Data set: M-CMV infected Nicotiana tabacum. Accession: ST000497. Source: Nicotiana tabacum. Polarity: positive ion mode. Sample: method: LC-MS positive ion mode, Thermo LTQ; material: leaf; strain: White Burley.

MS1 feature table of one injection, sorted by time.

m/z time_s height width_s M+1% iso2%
300.1 58 1.6e4 3 29 -
233.1 58 1.3e4 2 - -
446.2 59 1.1e4 2 29 -
208.1 59 1.5e4 5 - -
186.1 59 5.4e4 3 - -
174.1 59 2.9e4 3 - -
86.0 59 1.7e4 2 - -
91.0 60 2.1e4 30 - -
219.1 60 5.4e4 3 - -
346.1 60 2.0e4 2 14 -
513.4 60 1.3e4 2 36 -
298.2 61 1.2e4 2 - -
192.2 62 6.0e4 2 - -
189.2 62 1.8e4 3 - -
238.1 62 1.5e4 4 - -
253.0 62 1.1e4 2 - -
251.9 62 1.0e4 3 - -
87.0 63 2.2e4 2 - -
128.1 63 1.7e4 2 - -
254.0 63 1.3e4 2 - -
261.3 63 2.7e4 2 24 -
206.2 63 2.6e4 2 - -
427.0 64 5.6e4 2 24 -
296.8 64 4.8e4 1 - -
222.0 64 1.9e4 3 - -
221.3 64 1.5e4 2 - -
196.0 64 1.3e4 14 - -
233.0 64 1.1e4 3 - -
296.3 64 1.3e4 3 - -
318.0 64 1.3e4 2 - -
245.1 64 1.1e4 2 - -
258.3 65 2.9e4 2 - -
447.9 65 2.5e4 3 - -
243.0 65 1.5e4 3 - -
130.2 65 3.1e4 2 - -
189.2 65 1.6e4 2 - -
284.2 65 1.2e4 2 - -
169.0 66 4.3e4 4 - -
607.8 66 1.9e4 2 - -
303.5 66 1.9e4 3 - -
228.1 66 1.3e4 2 - -
451.2 66 1.0e4 2 25 -
404.8 66 9.9e3 2 - -
306.9 67 5.9e4 2 7 -
510.0 67 4.6e4 2 42 -
430.9 67 4.5e4 2 25 11
107.0 67 4.3e4 2 - -
662.1 67 2.9e4 2 - -
403.0 67 2.6e4 3 20 -
226.0 67 2.5e4 2 - -
175.0 67 2.4e4 3 - -
513.0 67 1.6e4 2 - -
402.4 67 1.2e4 3 - -
430.2 67 1.2e4 2 - -
302.2 67 1.0e4 2 - -
361.3 67 1.0e4 2 - -
475.9 67 1.0e4 2 35 -
414.9 67 2.9e4 2 - -
449.2 67 2.1e4 3 23 -
301.5 67 2.0e4 3 - -
225.2 67 1.8e4 3 - -
358.1 67 1.4e4 3 - -
263.2 68 1.7e4 3 - -
657.2 68 1.4e4 1 - -
272.2 68 9.8e3 3 - -
215.2 68 5.5e4 2 19 -
114.1 68 4.1e4 2 - -
177.1 68 1.1e4 3 - -
229.2 68 3.1e4 2 26 -
503.4 68 2.9e4 1 - -
357.1 68 2.4e4 2 - -
120.2 68 1.1e4 2 - -
171.1 69 5.9e4 2 - -
231.2 69 2.8e4 2 - -
356.1 69 2.6e4 2 - -
344.3 69 1.7e4 1 23 -
106.1 69 1.6e4 4 - -
591.1 69 2.5e4 2 - -
322.5 69 1.5e4 3 - -
282.2 69 1.0e4 2 - -
470.1 69 1.0e4 1 - -
423.1 70 5.8e4 2 32 17
363.0 70 4.9e4 2 22 -
440.9 70 4.5e4 6 34 -
360.2 70 3.6e4 2 - -
590.2 70 1.9e4 2 - -
593.3 70 1.1e4 2 - -
296.8 70 1.1e4 3 - -
286.2 70 2.1e4 4 - -
314.1 71 4.4e4 2 17 -
235.9 71 2.9e4 7 - -
91.0 72 2.4e4 2 - -
225.1 72 1.2e4 4 - -
335.8 72 1.0e4 3 - -
235.4 73 3.1e4 3 - -
209.3 73 1.4e4 4 - -
590.1 73 1.3e4 3 - -
247.1 73 1.1e4 8 - -
223.1 73 3.2e4 7 - -
237.0 73 1.7e4 4 - -
